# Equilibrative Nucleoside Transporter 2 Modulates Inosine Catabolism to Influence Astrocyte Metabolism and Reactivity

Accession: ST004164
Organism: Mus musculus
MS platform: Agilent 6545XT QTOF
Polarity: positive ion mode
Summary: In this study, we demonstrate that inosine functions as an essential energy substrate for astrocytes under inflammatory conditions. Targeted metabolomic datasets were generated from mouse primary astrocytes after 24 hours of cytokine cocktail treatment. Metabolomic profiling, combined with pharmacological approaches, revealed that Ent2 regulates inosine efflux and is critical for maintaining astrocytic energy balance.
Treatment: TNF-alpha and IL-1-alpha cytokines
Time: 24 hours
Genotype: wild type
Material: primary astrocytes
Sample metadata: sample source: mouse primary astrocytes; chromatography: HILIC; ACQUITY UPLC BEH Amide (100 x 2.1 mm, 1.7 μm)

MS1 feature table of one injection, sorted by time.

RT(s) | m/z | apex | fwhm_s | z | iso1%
312 | 103.955 | 5.7e2 | 49 | - | -
312 | 162.899 | 4.0e2 | 4 | - | -
312 | 199.199 | 3.2e2 | 6 | - | -
313 | 251.161 | 4.2e2 | 7 | - | -
314 | 112.051 | 1.5e3 | 3 | - | -
314 | 527.069 | 1.4e3 | 4 | - | -
314 | 384.980 | 6.2e2 | 2 | - | -
314 | 549.050 | 5.6e2 | 2 | - | -
314 | 264.039 | 4.2e2 | 2 | - | -
314 | 94.930 | 3.4e2 | 5 | - | -
314 | 251.981 | 2.6e2 | 7 | - | -
314 | 400.954 | 4.4e2 | 2 | - | -
314 | 429.239 | 4.2e2 | 26 | - | -
314 | 155.070 | 3.6e2 | 9 | - | -
315 | 325.042 | 6.1e2 | 2 | - | -
315 | 490.224 | 4.5e2 | 2 | - | -
315 | 337.141 | 2.6e2 | 4 | - | -
316 | 375.098 | 1.3e3 | 11 | - | -
316 | 121.101 | 4.4e2 | 51 | - | -
316 | 128.070 | 3.4e2 | 12 | - | -
316 | 483.016 | 3.1e2 | 2 | - | -
316 | 634.113 | 1.4e3 | 2 | - | -
316 | 234.024 | 1.1e3 | 3 | - | -
316 | 194.033 | 1.0e3 | 2 | - | -
316 | 672.068 | 8.0e2 | 2 | - | -
316 | 184.073 | 7.3e2 | 5 | - | -
316 | 656.094 | 7.0e2 | 2 | - | -
316 | 446.134 | 5.3e2 | 9 | - | -
316 | 694.051 | 4.9e2 | 2 | - | -
316 | 87.055 | 4.8e2 | 3 | - | -
317 | 98.000 | 5.7e2 | 2 | - | -
317 | 115.075 | 3.6e2 | 20 | - | -
317 | 564.081 | 1.3e3 | 2 | - | -
317 | 298.096 | 6.7e2 | 5 | - | -
317 | 269.944 | 4.2e2 | 3 | - | -
317 | 402.097 | 3.8e2 | 8 | - | -
317 | 170.032 | 3.7e2 | 3 | - | -
318 | 548.108 | 1.0e3 | 3 | - | -
318 | 196.877 | 5.3e2 | 5 | - | -
318 | 169.085 | 4.4e2 | 14 | - | -
318 | 127.075 | 3.5e2 | 22 | - | -
318 | 95.060 | 3.5e2 | 7 | - | -
318 | 59.060 | 6.1e2 | 13 | - | -
318 | 153.091 | 4.3e2 | 6 | - | -
318 | 212.851 | 3.7e2 | 5 | - | -
318 | 195.138 | 3.1e2 | 8 | - | -
319 | 123.055 | 3.8e2 | 8 | - | -
319 | 176.875 | 1.2e3 | 6 | - | -
319 | 144.927 | 6.2e2 | 5 | - | -
319 | 186.197 | 4.2e2 | 5 | - | -
320 | 90.110 | 4.2e2 | 7 | - | -
320 | 102.055 | 4.1e2 | 8 | - | -
320 | 199.143 | 3.9e2 | 4 | - | -
320 | 324.059 | 1.4e3 | 3 | - | -
320 | 346.040 | 6.3e2 | 3 | - | -
320 | 362.014 | 5.7e2 | 2 | - | -
320 | 282.100 | 4.2e2 | 10 | - | -
321 | 112.051 | 1.1e3 | 4 | - | -
321 | 447.066 | 1.1e3 | 3 | - | -
321 | 446.947 | 6.8e2 | 3 | - | -
321 | 357.122 | 6.6e2 | 6 | - | -
321 | 139.075 | 4.3e2 | 14 | - | -
321 | 124.076 | 4.1e2 | 4 | - | -
321 | 182.081 | 3.5e2 | 12 | - | -
321 | 154.085 | 3.3e2 | 8 | - | -
321 | 199.199 | 2.9e2 | 4 | - | -
321 | 408.991 | 1.4e3 | 4 | - | -
321 | 97.028 | 1.2e3 | 4 | - | -
321 | 424.965 | 9.1e2 | 4 | - | -
321 | 201.102 | 7.1e2 | 50 | - | -
321 | 91.054 | 5.3e2 | 58 | - | -
321 | 100.076 | 3.9e2 | 7 | - | -
321 | 359.123 | 3.5e2 | 9 | - | -
322 | 393.017 | 5.8e2 | 3 | - | -
322 | 468.928 | 3.5e2 | 2 | - | -
322 | 229.229 | 2.4e2 | 3 | - | -
322 | 77.038 | 5.0e2 | 63 | - | -
322 | 128.070 | 4.4e2 | 3 | - | -
322 | 427.377 | 3.5e2 | 13 | - | -
323 | 139.051 | 4.6e2 | 46 | - | -
323 | 116.071 | 6.7e2 | 7 | - | -
324 | 116.107 | 1.2e3 | 44 | - | -
324 | 79.054 | 4.7e2 | 29 | - | -
324 | 107.086 | 3.2e2 | 4 | - | -
324 | 156.042 | 6.1e2 | 2 | - | -
324 | 113.060 | 4.4e2 | 50 | - | -
324 | 475.043 | 3.4e2 | 2 | - | -
324 | 425.362 | 3.2e2 | 10 | - | -
325 | 142.947 | 6.1e2 | 8 | - | -
325 | 174.896 | 9.5e2 | 8 | - | -
325 | 158.922 | 7.5e2 | 7 | - | -
327 | 416.859 | 7.6e2 | 5 | - | -
327 | 400.899 | 5.1e2 | 5 | - | -
327 | 454.816 | 4.6e2 | 4 | - | -
327 | 256.898 | 3.1e2 | 2 | - | -
327 | 280.963 | 7.0e2 | 5 | - | -
327 | 80.974 | 3.2e2 | 3 | - | -
328 | 302.922 | 2.9e2 | 3 | - | -
329 | 450.017 | 1.2e3 | 3 | - | -
329 | 356.075 | 8.0e2 | 3 | - | -
